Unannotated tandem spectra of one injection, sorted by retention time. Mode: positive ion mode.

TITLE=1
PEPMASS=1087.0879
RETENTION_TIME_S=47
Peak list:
(102.030, 40) (120.076, 28)
(166.086, 251) (167.088, 34)
(294.141, 43) (617.105, 40)
(921.756, 48) (922.009, 999)
(923.011, 266) (923.150, 29)

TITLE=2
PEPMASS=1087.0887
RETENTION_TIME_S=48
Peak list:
(120.080, 115) (166.085, 310)
(368.136, 57) (678.657, 56)
(922.010, 999) (923.018, 231)
(923.146, 59) (924.013, 93)
(952.231, 53)

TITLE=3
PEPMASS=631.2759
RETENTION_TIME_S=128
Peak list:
(129.100, 197) (166.052, 219)
(199.042, 165) (237.974, 146)
(240.133, 146) (263.104, 999)
(264.104, 211) (376.153, 154)
(483.247, 187) (631.281, 299)

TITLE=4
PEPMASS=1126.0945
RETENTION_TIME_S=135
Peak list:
(188.070, 618) (205.095, 999)
(206.099, 200) (357.210, 131)
(640.614, 119) (699.646, 138)
(832.079, 117) (922.012, 205)
(943.989, 126) (987.487, 119)

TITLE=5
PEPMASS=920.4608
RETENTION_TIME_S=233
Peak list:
(279.131, 384) (326.204, 501)
(344.181, 895) (345.186, 239)
(523.260, 306) (588.302, 999)
(589.308, 421) (836.418, 413)
(866.426, 325) (867.436, 242)

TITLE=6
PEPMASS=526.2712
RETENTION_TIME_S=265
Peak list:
(120.078, 148) (155.081, 171)
(229.154, 999) (230.157, 270)
(245.127, 243) (277.155, 246)
(286.176, 145) (305.149, 222)
(383.227, 284) (399.201, 312)

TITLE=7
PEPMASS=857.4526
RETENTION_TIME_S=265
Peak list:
(245.113, 999) (246.114, 146)
(373.171, 196) (583.324, 250)
(584.327, 242) (725.418, 125)
(767.442, 144) (827.424, 257)
(828.428, 168) (857.441, 145)

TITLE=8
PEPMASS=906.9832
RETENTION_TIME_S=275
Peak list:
(197.123, 231) (326.212, 293)
(344.180, 999) (345.187, 317)
(472.243, 293) (583.326, 288)
(725.409, 320) (887.477, 489)
(888.467, 288) (899.909, 279)

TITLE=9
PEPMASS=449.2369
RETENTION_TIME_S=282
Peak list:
(80.950, 142) (116.074, 132)
(149.014, 123) (152.010, 123)
(173.159, 127) (175.037, 138)
(253.096, 153) (360.191, 170)
(436.206, 123) (447.291, 999)

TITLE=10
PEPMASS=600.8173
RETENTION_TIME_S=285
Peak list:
(183.148, 125) (229.155, 285)
(287.176, 146) (294.143, 145)
(312.155, 268) (383.229, 999)
(384.230, 193) (411.220, 218)
(412.227, 201) (535.158, 158)

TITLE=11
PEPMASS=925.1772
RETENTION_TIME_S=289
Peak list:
(344.180, 339) (345.182, 206)
(363.170, 89) (583.323, 180)
(653.349, 104) (682.371, 162)
(815.411, 107) (922.008, 999)
(923.012, 423) (923.196, 85)

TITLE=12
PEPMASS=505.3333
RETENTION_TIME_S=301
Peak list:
(130.998, 75) (154.939, 84)
(166.099, 105) (184.985, 80)
(202.032, 75) (338.028, 88)
(356.929, 79) (414.010, 76)
(469.214, 88) (505.333, 999)

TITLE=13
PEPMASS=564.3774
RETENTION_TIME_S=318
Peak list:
(97.068, 191) (108.044, 198)
(131.000, 195) (250.943, 195)
(253.099, 209) (319.975, 205)
(333.355, 191) (409.250, 212)
(425.994, 244) (564.378, 999)

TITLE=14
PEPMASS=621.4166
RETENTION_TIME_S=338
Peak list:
(131.005, 124) (173.073, 100)
(398.817, 110) (413.977, 92)
(419.179, 119) (466.170, 97)
(558.733, 95) (563.026, 110)
(577.094, 94) (621.419, 999)

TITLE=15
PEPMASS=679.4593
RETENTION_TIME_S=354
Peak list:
(149.013, 74) (151.010, 70)
(309.991, 77) (411.070, 86)
(419.280, 67) (420.906, 70)
(430.062, 84) (530.871, 78)
(556.160, 84) (679.461, 999)

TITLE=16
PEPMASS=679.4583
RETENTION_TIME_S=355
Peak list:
(149.010, 81) (208.956, 105)
(433.917, 79) (437.198, 80)
(463.054, 81) (502.813, 83)
(502.897, 97) (513.883, 92)
(677.414, 90) (679.459, 999)

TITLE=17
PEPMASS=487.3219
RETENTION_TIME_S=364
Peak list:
(159.011, 176) (194.999, 179)
(216.027, 199) (274.989, 173)
(279.899, 182) (351.079, 208)
(357.161, 176) (385.250, 196)
(478.104, 173) (487.323, 999)

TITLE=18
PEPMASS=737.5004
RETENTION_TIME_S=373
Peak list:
(164.013, 91) (175.132, 96)
(372.182, 104) (437.197, 140)
(438.196, 99) (454.182, 93)
(525.526, 102) (532.531, 99)
(566.423, 107) (737.500, 999)

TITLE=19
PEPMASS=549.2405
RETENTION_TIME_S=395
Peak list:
(164.148, 132) (174.163, 130)
(216.120, 144) (371.163, 150)
(419.182, 219) (457.190, 338)
(475.199, 999) (476.203, 312)
(493.208, 271) (494.223, 148)

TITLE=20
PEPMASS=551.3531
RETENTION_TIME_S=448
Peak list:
(109.102, 146) (157.046, 132)
(176.067, 156) (277.212, 158)
(364.973, 142) (371.155, 149)
(419.085, 144) (420.967, 144)
(547.465, 135) (551.352, 999)

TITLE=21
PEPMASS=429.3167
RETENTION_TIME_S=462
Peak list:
(111.115, 110) (183.014, 119)
(209.063, 108) (260.024, 141)
(308.129, 115) (311.290, 108)
(317.994, 108) (318.871, 110)
(325.185, 115) (429.317, 999)

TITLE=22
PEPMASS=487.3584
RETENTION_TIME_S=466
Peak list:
(96.019, 145) (182.117, 134)
(193.088, 102) (295.079, 106)
(354.013, 104) (386.195, 106)
(396.007, 102) (479.239, 118)
(485.285, 98) (487.361, 999)

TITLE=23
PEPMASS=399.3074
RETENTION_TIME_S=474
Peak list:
(45.904, 80) (84.956, 80)
(135.000, 89) (142.992, 110)
(155.000, 89) (185.012, 80)
(270.070, 78) (277.772, 103)
(397.237, 138) (399.306, 999)

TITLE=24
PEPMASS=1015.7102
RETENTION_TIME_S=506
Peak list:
(239.009, 85) (353.253, 85)
(355.184, 92) (484.314, 84)
(509.962, 83) (682.298, 144)
(685.431, 999) (686.439, 408)
(687.437, 200) (688.457, 92)

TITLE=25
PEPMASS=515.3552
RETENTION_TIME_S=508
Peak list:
(119.890, 118) (282.186, 122)
(343.263, 122) (363.172, 250)
(376.756, 127) (387.145, 159)
(435.177, 122) (457.331, 125)
(483.277, 127) (515.348, 999)

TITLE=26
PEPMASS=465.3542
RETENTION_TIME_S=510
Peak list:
(148.977, 85) (182.896, 89)
(207.073, 83) (231.094, 81)
(239.157, 82) (289.962, 81)
(292.963, 94) (353.230, 385)
(462.922, 82) (465.353, 999)

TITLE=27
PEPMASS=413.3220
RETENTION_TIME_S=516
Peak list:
(90.978, 82) (119.088, 82)
(170.024, 81) (186.926, 73)
(259.736, 89) (325.970, 94)
(330.328, 97) (335.245, 110)
(341.223, 73) (413.322, 999)

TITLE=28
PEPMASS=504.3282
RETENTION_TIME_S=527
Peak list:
(158.966, 151) (163.111, 204)
(208.131, 250) (236.125, 156)
(254.140, 351) (333.174, 156)
(388.244, 187) (444.307, 310)
(445.307, 211) (504.328, 999)

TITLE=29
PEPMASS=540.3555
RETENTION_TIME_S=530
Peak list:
(87.045, 159) (89.060, 170)
(133.085, 250) (166.091, 254)
(232.120, 194) (294.192, 161)
(311.309, 163) (375.253, 156)
(537.338, 240) (540.356, 999)

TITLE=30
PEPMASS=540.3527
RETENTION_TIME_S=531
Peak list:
(80.054, 156) (122.061, 150)
(144.075, 254) (203.134, 221)
(282.286, 144) (371.167, 207)
(372.163, 162) (531.462, 158)
(537.329, 177) (540.353, 999)

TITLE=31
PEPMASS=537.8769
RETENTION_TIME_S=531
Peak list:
(116.073, 615) (128.113, 623)
(133.084, 879) (166.089, 563)
(177.111, 819) (210.113, 999)
(249.171, 538) (411.102, 546)
(435.297, 555) (536.325, 538)

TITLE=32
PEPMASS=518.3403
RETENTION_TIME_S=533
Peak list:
(133.083, 102) (144.080, 131)
(153.076, 143) (166.086, 146)
(188.104, 114) (232.129, 116)
(399.268, 111) (427.296, 131)
(515.364, 133) (518.341, 999)

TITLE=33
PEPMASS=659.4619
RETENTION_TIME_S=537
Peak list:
(108.091, 253) (186.121, 248)
(233.172, 260) (235.164, 212)
(301.206, 248) (389.248, 378)
(495.262, 816) (551.328, 999)
(551.392, 224) (607.391, 924)

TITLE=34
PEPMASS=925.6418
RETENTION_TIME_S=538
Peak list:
(117.090, 87) (260.163, 166)
(316.200, 82) (358.335, 83)
(921.596, 87) (922.007, 999)
(923.012, 336) (923.522, 135)
(924.032, 92) (925.644, 422)

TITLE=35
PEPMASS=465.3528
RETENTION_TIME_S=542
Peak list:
(122.919, 107) (125.067, 140)
(128.108, 112) (242.956, 110)
(251.139, 105) (278.138, 119)
(307.219, 123) (354.436, 156)
(445.447, 123) (465.355, 999)

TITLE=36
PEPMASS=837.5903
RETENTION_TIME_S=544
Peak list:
(173.075, 459) (177.108, 120)
(178.124, 178) (184.893, 136)
(226.254, 122) (415.272, 122)
(447.337, 124) (469.273, 128)
(550.497, 141) (837.595, 999)

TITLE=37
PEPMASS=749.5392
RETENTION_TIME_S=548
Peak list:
(89.062, 110) (184.066, 96)
(195.005, 79) (196.008, 107)
(259.198, 89) (322.277, 83)
(442.151, 78) (608.386, 78)
(695.447, 78) (749.536, 999)

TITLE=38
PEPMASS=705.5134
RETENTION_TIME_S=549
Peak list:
(152.074, 62) (168.037, 69)
(173.123, 63) (283.122, 63)
(495.280, 57) (551.324, 67)
(607.392, 105) (663.451, 98)
(702.452, 60) (705.512, 999)

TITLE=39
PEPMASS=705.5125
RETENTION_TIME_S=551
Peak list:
(173.128, 76) (210.122, 84)
(474.438, 83) (495.268, 108)
(551.318, 115) (559.358, 77)
(607.391, 264) (657.178, 83)
(663.452, 269) (705.512, 999)

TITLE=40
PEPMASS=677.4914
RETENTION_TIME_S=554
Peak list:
(117.091, 97) (175.133, 125)
(233.175, 165) (383.309, 99)
(551.332, 194) (577.515, 160)
(607.388, 450) (608.392, 136)
(663.450, 999) (664.453, 312)

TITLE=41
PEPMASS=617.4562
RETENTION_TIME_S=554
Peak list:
(219.067, 82) (254.029, 82)
(311.238, 88) (355.079, 88)
(386.191, 85) (391.896, 88)
(446.975, 92) (558.567, 92)
(615.579, 153) (617.456, 999)

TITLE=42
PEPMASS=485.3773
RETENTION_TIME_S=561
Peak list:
(81.068, 90) (106.984, 80)
(107.087, 75) (157.091, 93)
(158.931, 116) (168.893, 77)
(184.888, 88) (197.112, 114)
(481.161, 77) (485.379, 999)

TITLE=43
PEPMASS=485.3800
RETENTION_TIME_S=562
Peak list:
(172.882, 59) (194.079, 65)
(236.147, 63) (246.236, 59)
(310.279, 63) (367.255, 67)
(377.262, 59) (384.225, 69)
(447.413, 59) (485.381, 999)

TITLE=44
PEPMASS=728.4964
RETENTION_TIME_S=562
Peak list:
(117.094, 36) (273.195, 28)
(591.532, 53) (685.435, 999)
(686.105, 31) (686.438, 550)
(687.438, 158) (687.533, 27)
(688.451, 78) (728.493, 36)

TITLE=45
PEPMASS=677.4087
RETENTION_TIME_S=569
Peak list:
(439.211, 123) (495.262, 999)
(535.466, 160) (551.330, 834)
(552.327, 243) (607.393, 399)
(608.150, 125) (608.386, 165)
(663.450, 364) (677.414, 197)

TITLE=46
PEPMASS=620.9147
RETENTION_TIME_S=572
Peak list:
(117.092, 299) (166.091, 145)
(238.938, 138) (278.969, 140)
(457.342, 136) (617.430, 146)
(618.426, 145) (618.519, 149)
(619.359, 387) (620.914, 999)

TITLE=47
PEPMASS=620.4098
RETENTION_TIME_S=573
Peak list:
(111.117, 199) (133.085, 222)
(166.091, 276) (177.112, 186)
(232.128, 263) (358.764, 163)
(618.442, 215) (618.498, 180)
(618.907, 140) (620.408, 999)

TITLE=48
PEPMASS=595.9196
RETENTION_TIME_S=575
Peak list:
(52.930, 401) (87.043, 345)
(89.059, 397) (133.087, 663)
(144.077, 831) (166.090, 999)
(188.100, 602) (327.340, 443)
(593.321, 350) (593.413, 411)

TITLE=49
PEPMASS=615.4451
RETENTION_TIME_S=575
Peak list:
(87.040, 90) (109.013, 136)
(117.086, 130) (175.043, 87)
(176.069, 98) (186.901, 102)
(281.172, 104) (429.341, 96)
(468.361, 87) (615.441, 999)

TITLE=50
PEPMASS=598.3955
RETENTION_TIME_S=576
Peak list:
(124.013, 87) (166.093, 144)
(178.837, 84) (188.100, 145)
(232.129, 151) (265.162, 86)
(377.219, 97) (385.369, 87)
(570.325, 92) (598.396, 999)

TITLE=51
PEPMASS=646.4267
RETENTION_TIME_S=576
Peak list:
(207.137, 137) (234.149, 100)
(280.153, 158) (391.206, 133)
(474.277, 92) (526.389, 122)
(534.305, 212) (586.403, 146)
(644.409, 102) (646.428, 999)

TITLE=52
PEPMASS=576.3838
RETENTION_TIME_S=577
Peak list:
(89.060, 163) (144.074, 171)
(166.092, 161) (283.178, 152)
(371.160, 148) (380.791, 136)
(537.304, 391) (573.413, 198)
(574.369, 199) (576.381, 999)

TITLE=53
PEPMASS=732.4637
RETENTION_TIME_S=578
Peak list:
(184.072, 276) (260.161, 192)
(307.173, 220) (329.233, 192)
(672.439, 242) (676.439, 188)
(687.438, 343) (688.445, 230)
(730.455, 208) (732.465, 999)

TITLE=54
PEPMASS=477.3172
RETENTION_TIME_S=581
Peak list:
(130.159, 112) (153.057, 183)
(163.090, 112) (181.120, 115)
(311.292, 152) (321.827, 127)
(365.191, 148) (443.753, 129)
(475.319, 239) (477.314, 999)

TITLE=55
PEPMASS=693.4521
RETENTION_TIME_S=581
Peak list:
(211.101, 171) (284.818, 125)
(437.218, 124) (483.377, 111)
(505.352, 152) (551.503, 203)
(552.505, 248) (690.473, 113)
(691.457, 220) (693.449, 999)

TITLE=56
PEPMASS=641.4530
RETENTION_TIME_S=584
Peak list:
(278.139, 422) (280.153, 495)
(335.191, 292) (477.315, 999)
(478.322, 302) (529.323, 299)
(584.390, 311) (586.412, 321)
(639.418, 439) (641.446, 782)

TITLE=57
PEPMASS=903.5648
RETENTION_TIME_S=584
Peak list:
(115.079, 206) (187.065, 162)
(242.283, 428) (385.263, 162)
(386.261, 193) (403.267, 175)
(560.477, 154) (602.379, 154)
(686.438, 154) (903.564, 999)

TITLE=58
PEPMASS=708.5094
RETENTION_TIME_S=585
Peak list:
(361.235, 142) (387.231, 166)
(495.270, 469) (551.327, 728)
(552.335, 247) (607.391, 999)
(608.394, 299) (663.460, 564)
(664.457, 350) (705.518, 144)

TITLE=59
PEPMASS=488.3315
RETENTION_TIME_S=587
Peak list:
(133.083, 329) (144.079, 225)
(166.089, 277) (177.142, 205)
(221.141, 309) (353.265, 205)
(414.976, 208) (418.474, 238)
(485.372, 290) (488.327, 999)

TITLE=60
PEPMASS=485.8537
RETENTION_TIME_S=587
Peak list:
(144.077, 713) (256.262, 542)
(263.291, 449) (265.263, 503)
(284.119, 496) (305.142, 457)
(309.211, 596) (329.201, 527)
(450.403, 519) (483.372, 999)

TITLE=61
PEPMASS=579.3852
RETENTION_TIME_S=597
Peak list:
(87.045, 184) (353.119, 126)
(467.251, 177) (545.374, 111)
(551.449, 111) (576.872, 113)
(577.141, 118) (577.367, 249)
(577.478, 113) (579.385, 999)

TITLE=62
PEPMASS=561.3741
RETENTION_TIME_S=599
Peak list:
(134.101, 148) (179.101, 163)
(237.111, 295) (239.120, 155)
(450.255, 240) (515.314, 167)
(537.373, 165) (559.380, 672)
(559.521, 295) (561.372, 999)

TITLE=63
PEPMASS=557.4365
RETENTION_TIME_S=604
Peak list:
(107.969, 34) (179.031, 32)
(265.123, 34) (286.019, 37)
(289.181, 34) (413.277, 33)
(487.376, 35) (515.327, 42)
(554.875, 36) (557.436, 999)

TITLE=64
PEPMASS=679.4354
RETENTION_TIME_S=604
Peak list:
(239.089, 230) (495.270, 130)
(505.344, 112) (551.321, 137)
(577.449, 130) (607.391, 132)
(663.446, 122) (664.457, 182)
(677.414, 440) (679.437, 999)

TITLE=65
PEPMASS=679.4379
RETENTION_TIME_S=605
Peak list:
(145.084, 168) (221.082, 438)
(237.076, 230) (239.089, 346)
(257.096, 212) (273.193, 172)
(313.165, 197) (677.415, 446)
(677.434, 712) (679.437, 999)

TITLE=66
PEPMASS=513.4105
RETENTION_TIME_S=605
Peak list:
(130.121, 34) (177.166, 33)
(206.161, 33) (256.260, 53)
(274.953, 40) (286.120, 35)
(313.061, 38) (323.366, 40)
(349.208, 37) (513.412, 999)

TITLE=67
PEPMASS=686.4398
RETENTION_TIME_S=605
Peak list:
(99.120, 121) (109.030, 133)
(132.087, 152) (135.100, 133)
(177.113, 125) (203.107, 118)
(265.159, 162) (608.425, 143)
(683.421, 166) (686.435, 999)

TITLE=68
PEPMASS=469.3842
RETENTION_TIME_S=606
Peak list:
(135.120, 87) (212.235, 81)
(242.978, 79) (285.814, 99)
(302.235, 116) (337.133, 90)
(447.332, 81) (467.264, 163)
(467.806, 81) (469.387, 999)

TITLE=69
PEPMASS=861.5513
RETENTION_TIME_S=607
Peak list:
(415.173, 982) (416.177, 280)
(471.235, 999) (472.241, 578)
(527.301, 982) (528.304, 248)
(563.226, 296) (581.233, 450)
(637.296, 252) (638.304, 251)

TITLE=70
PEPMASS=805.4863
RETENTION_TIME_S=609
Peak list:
(175.138, 240) (267.121, 286)
(415.175, 999) (471.234, 711)
(472.237, 349) (527.300, 728)
(528.297, 383) (563.224, 306)
(581.229, 257) (637.305, 325)

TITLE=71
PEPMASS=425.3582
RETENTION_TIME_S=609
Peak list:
(93.068, 46) (110.097, 46)
(186.141, 45) (207.897, 64)
(253.938, 47) (321.246, 51)
(335.205, 67) (348.187, 48)
(381.175, 48) (425.357, 999)

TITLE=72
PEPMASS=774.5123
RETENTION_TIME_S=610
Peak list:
(115.077, 101) (183.795, 101)
(288.152, 122) (316.149, 123)
(334.167, 234) (712.464, 120)
(714.483, 131) (718.466, 101)
(772.495, 162) (774.514, 999)

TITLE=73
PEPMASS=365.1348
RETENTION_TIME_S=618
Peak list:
(90.978, 955) (109.098, 838)
(118.093, 955) (144.082, 735)
(148.950, 911) (248.898, 881)
(256.262, 720) (284.347, 808)
(301.210, 999) (363.161, 720)

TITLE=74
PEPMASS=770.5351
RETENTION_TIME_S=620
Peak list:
(111.113, 413) (207.135, 478)
(253.178, 375) (327.188, 391)
(332.144, 386) (334.182, 407)
(352.178, 543) (388.214, 456)
(421.256, 999) (685.376, 402)

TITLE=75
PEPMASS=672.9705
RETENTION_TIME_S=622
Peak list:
(99.080, 834) (157.119, 802)
(166.128, 661) (175.127, 889)
(177.117, 999) (203.121, 841)
(206.137, 692) (252.938, 700)
(286.234, 598) (669.434, 983)

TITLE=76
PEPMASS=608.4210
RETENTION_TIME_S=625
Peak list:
(107.964, 238) (167.070, 231)
(200.119, 224) (227.096, 217)
(283.296, 251) (605.288, 241)
(605.403, 689) (605.452, 534)
(606.408, 520) (608.422, 999)

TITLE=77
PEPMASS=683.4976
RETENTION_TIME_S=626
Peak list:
(157.121, 291) (200.118, 273)
(240.145, 254) (306.134, 365)
(369.262, 394) (394.249, 328)
(519.364, 892) (520.365, 413)
(626.439, 402) (683.492, 999)

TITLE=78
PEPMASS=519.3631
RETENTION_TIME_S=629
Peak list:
(116.081, 145) (184.888, 221)
(319.218, 132) (399.229, 124)
(407.235, 397) (421.256, 130)
(459.409, 128) (516.358, 137)
(517.453, 153) (519.364, 999)

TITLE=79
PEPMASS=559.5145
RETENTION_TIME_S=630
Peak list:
(84.044, 85) (117.088, 85)
(158.983, 95) (184.072, 99)
(283.268, 78) (411.279, 78)
(515.309, 134) (528.409, 78)
(557.432, 164) (559.514, 999)

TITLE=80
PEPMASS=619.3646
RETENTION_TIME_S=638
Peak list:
(109.061, 106) (176.070, 106)
(217.119, 98) (468.302, 106)
(491.397, 97) (510.300, 120)
(563.381, 97) (574.353, 136)
(617.324, 150) (619.366, 999)

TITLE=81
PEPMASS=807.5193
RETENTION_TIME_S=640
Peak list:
(87.049, 175) (117.093, 180)
(200.126, 202) (203.124, 394)
(204.154, 175) (211.065, 154)
(233.175, 156) (590.398, 159)
(805.520, 259) (807.518, 999)

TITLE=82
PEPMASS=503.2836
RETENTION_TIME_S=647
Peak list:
(143.085, 180) (176.067, 172)
(200.115, 120) (215.044, 156)
(371.155, 130) (399.241, 142)
(457.284, 170) (458.280, 150)
(501.381, 158) (503.281, 999)

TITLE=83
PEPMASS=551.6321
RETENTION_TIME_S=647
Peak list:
(119.086, 217) (125.056, 226)
(177.111, 204) (196.134, 200)
(243.208, 194) (298.340, 275)
(471.378, 249) (490.388, 220)
(535.449, 194) (551.630, 999)

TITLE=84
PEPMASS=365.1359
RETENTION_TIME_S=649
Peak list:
(174.092, 560) (183.193, 418)
(184.888, 438) (261.129, 622)
(263.705, 408) (272.720, 377)
(284.304, 296) (299.164, 398)
(324.322, 652) (349.317, 999)

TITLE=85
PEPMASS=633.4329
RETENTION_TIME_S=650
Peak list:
(158.966, 145) (164.112, 147)
(166.990, 151) (169.095, 138)
(335.227, 132) (344.838, 132)
(521.310, 281) (588.641, 147)
(631.417, 178) (633.433, 999)

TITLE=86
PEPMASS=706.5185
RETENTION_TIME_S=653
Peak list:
(117.091, 233) (242.288, 238)
(418.255, 242) (594.396, 538)
(701.507, 286) (702.508, 249)
(703.496, 275) (704.481, 328)
(704.980, 226) (706.525, 999)

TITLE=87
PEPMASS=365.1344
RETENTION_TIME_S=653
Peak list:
(80.945, 500) (128.093, 848)
(185.890, 923) (242.851, 999)
(255.182, 818) (268.280, 409)
(320.303, 787) (325.175, 636)
(350.335, 363) (365.137, 681)

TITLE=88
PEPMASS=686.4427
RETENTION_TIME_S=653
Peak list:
(154.165, 399) (200.112, 404)
(232.160, 393) (371.236, 422)
(516.868, 445) (549.486, 653)
(683.435, 514) (684.191, 480)
(684.433, 705) (686.439, 999)

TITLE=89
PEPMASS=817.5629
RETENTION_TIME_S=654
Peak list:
(284.180, 180) (295.910, 166)
(553.235, 159) (634.771, 161)
(795.173, 173) (814.533, 341)
(815.038, 414) (815.515, 582)
(815.549, 364) (817.566, 999)

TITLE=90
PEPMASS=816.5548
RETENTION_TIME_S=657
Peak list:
(193.091, 189) (258.868, 195)
(281.099, 290) (315.178, 181)
(429.274, 189) (606.445, 200)
(730.502, 181) (814.536, 824)
(815.041, 584) (816.559, 999)

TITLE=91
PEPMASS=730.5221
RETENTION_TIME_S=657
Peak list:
(177.124, 112) (356.207, 117)
(686.439, 114) (687.435, 141)
(727.458, 327) (727.973, 116)
(728.475, 112) (728.503, 243)
(728.589, 112) (730.519, 999)

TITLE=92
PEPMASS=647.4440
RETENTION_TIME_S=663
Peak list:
(229.068, 172) (240.144, 135)
(304.148, 224) (406.221, 215)
(434.282, 156) (531.402, 133)
(644.521, 193) (644.994, 156)
(645.482, 243) (647.447, 999)

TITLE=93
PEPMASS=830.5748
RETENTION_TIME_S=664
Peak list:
(87.045, 148) (203.123, 266)
(204.122, 155) (226.947, 236)
(271.253, 135) (294.096, 131)
(415.162, 140) (455.157, 148)
(828.548, 305) (830.575, 999)

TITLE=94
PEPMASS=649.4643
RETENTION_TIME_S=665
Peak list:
(149.063, 128) (175.037, 91)
(211.057, 241) (229.069, 207)
(304.153, 138) (350.161, 105)
(475.301, 135) (535.323, 229)
(647.443, 999) (649.457, 185)

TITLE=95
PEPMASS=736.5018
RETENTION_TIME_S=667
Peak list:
(158.965, 201) (200.118, 253)
(237.077, 244) (239.090, 500)
(257.099, 420) (312.949, 219)
(388.240, 210) (676.484, 204)
(733.480, 710) (736.500, 999)

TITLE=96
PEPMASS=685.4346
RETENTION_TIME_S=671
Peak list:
(85.105, 170) (175.093, 138)
(175.140, 154) (186.125, 184)
(416.280, 149) (441.048, 152)
(523.478, 140) (560.539, 145)
(683.429, 355) (685.439, 999)

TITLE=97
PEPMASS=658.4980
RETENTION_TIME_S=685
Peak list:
(225.075, 69) (388.287, 60)
(432.236, 148) (433.239, 67)
(544.359, 207) (545.365, 84)
(546.374, 275) (547.377, 136)
(656.484, 602) (658.499, 999)

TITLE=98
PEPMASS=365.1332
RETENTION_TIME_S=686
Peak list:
(85.099, 923) (97.099, 984)
(105.066, 832) (118.090, 999)
(126.968, 832) (174.010, 878)
(176.067, 893) (192.986, 953)
(284.290, 848) (349.326, 817)

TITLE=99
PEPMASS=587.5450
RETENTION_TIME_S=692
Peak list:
(82.906, 152) (90.974, 234)
(132.989, 147) (141.131, 138)
(159.116, 138) (226.949, 138)
(257.042, 140) (301.140, 129)
(545.359, 154) (587.544, 999)

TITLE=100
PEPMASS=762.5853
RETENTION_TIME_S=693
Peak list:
(146.091, 147) (200.125, 145)
(226.949, 216) (233.173, 182)
(247.826, 143) (258.162, 153)
(408.196, 170) (650.468, 236)
(651.454, 168) (762.584, 999)

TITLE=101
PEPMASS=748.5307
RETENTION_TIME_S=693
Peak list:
(97.064, 177) (193.121, 177)
(334.273, 184) (666.529, 186)
(667.531, 221) (688.511, 646)
(689.506, 353) (745.515, 242)
(746.543, 181) (748.527, 999)

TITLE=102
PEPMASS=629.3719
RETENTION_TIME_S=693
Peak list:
(162.052, 96) (162.998, 91)
(233.232, 105) (319.154, 103)
(489.771, 99) (497.249, 109)
(562.398, 93) (626.414, 93)
(627.332, 91) (629.372, 999)

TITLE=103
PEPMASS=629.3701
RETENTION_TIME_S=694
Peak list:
(117.092, 79) (143.082, 100)
(146.914, 85) (158.968, 106)
(175.032, 81) (432.869, 106)
(497.274, 79) (625.542, 105)
(625.896, 94) (629.369, 999)

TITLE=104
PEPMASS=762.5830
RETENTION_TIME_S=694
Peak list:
(203.132, 136) (265.113, 136)
(318.125, 132) (349.207, 138)
(391.191, 141) (538.336, 166)
(539.350, 134) (650.456, 227)
(651.461, 271) (762.587, 999)

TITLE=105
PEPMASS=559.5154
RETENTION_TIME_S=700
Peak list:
(158.963, 489) (162.048, 327)
(337.162, 330) (449.281, 300)
(457.281, 234) (515.331, 411)
(516.323, 228) (557.288, 258)
(557.437, 390) (559.515, 999)

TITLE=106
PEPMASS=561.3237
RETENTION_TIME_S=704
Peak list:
(186.921, 199) (281.292, 181)
(347.176, 173) (406.345, 173)
(515.332, 187) (516.332, 176)
(559.381, 798) (559.428, 294)
(559.511, 662) (561.328, 999)

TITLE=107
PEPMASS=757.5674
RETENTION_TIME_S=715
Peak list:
(80.955, 265) (87.046, 288)
(117.089, 284) (223.067, 277)
(226.953, 323) (347.390, 258)
(437.295, 258) (454.212, 261)
(498.295, 269) (757.574, 999)

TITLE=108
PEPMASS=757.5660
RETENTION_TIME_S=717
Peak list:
(70.927, 117) (80.950, 116)
(226.955, 114) (230.143, 108)
(409.813, 106) (501.112, 108)
(551.001, 124) (645.456, 121)
(755.570, 135) (757.565, 999)

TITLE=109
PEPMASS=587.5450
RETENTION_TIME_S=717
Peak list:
(107.965, 179) (133.988, 149)
(158.963, 236) (162.993, 158)
(245.074, 154) (474.308, 202)
(531.387, 163) (585.419, 151)
(585.471, 181) (587.544, 999)

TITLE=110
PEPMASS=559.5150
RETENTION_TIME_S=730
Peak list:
(157.079, 179) (176.064, 191)
(197.081, 227) (281.325, 188)
(457.272, 249) (513.353, 220)
(527.511, 195) (534.731, 214)
(557.442, 275) (559.518, 999)

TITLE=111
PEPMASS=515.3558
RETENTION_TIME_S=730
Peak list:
(123.043, 127) (169.085, 142)
(175.033, 215) (226.952, 242)
(256.264, 157) (344.222, 130)
(413.274, 136) (469.310, 142)
(513.413, 219) (515.354, 999)

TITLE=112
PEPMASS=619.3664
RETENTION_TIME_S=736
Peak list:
(106.949, 140) (161.043, 135)
(338.332, 149) (433.367, 152)
(453.205, 142) (457.804, 142)
(592.521, 161) (616.588, 196)
(617.474, 203) (619.363, 999)

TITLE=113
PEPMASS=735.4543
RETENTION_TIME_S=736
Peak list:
(130.160, 178) (164.005, 156)
(218.917, 159) (226.949, 164)
(421.216, 181) (528.383, 184)
(584.693, 178) (733.540, 337)
(733.600, 156) (735.454, 999)

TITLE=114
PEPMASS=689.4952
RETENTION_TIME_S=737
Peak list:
(237.228, 87) (453.337, 89)
(547.304, 80) (549.486, 85)
(577.372, 129) (578.373, 188)
(686.441, 251) (687.463, 99)
(687.506, 98) (689.502, 999)

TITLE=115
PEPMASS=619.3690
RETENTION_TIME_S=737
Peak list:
(90.974, 161) (135.003, 163)
(216.934, 154) (243.059, 204)
(379.998, 151) (527.370, 180)
(583.402, 166) (615.577, 156)
(617.460, 255) (619.372, 999)

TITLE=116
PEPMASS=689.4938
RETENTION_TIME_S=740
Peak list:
(164.005, 74) (166.097, 87)
(231.164, 89) (360.230, 74)
(577.369, 195) (578.372, 117)
(579.376, 95) (686.434, 97)
(687.439, 146) (689.493, 999)

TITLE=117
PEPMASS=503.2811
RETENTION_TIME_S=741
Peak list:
(124.088, 148) (175.037, 144)
(176.066, 152) (287.156, 132)
(358.176, 142) (371.164, 148)
(399.235, 122) (457.278, 203)
(501.356, 166) (503.279, 999)

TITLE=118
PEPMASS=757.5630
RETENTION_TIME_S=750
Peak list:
(213.163, 160) (216.918, 206)
(226.951, 166) (295.202, 144)
(358.947, 144) (372.227, 144)
(609.743, 151) (645.433, 146)
(691.510, 191) (757.566, 999)

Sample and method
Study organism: Homo sapiens
Mass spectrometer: maXis
Preparation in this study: Isolates grown on Todd Hewitt agar plates, extracted and analyzed by LC-MS on a maXis qTOF.
Material: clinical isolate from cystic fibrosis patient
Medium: Todd Hewitt agar
Study: CF Strains Todd Hewitt Agar
MassIVE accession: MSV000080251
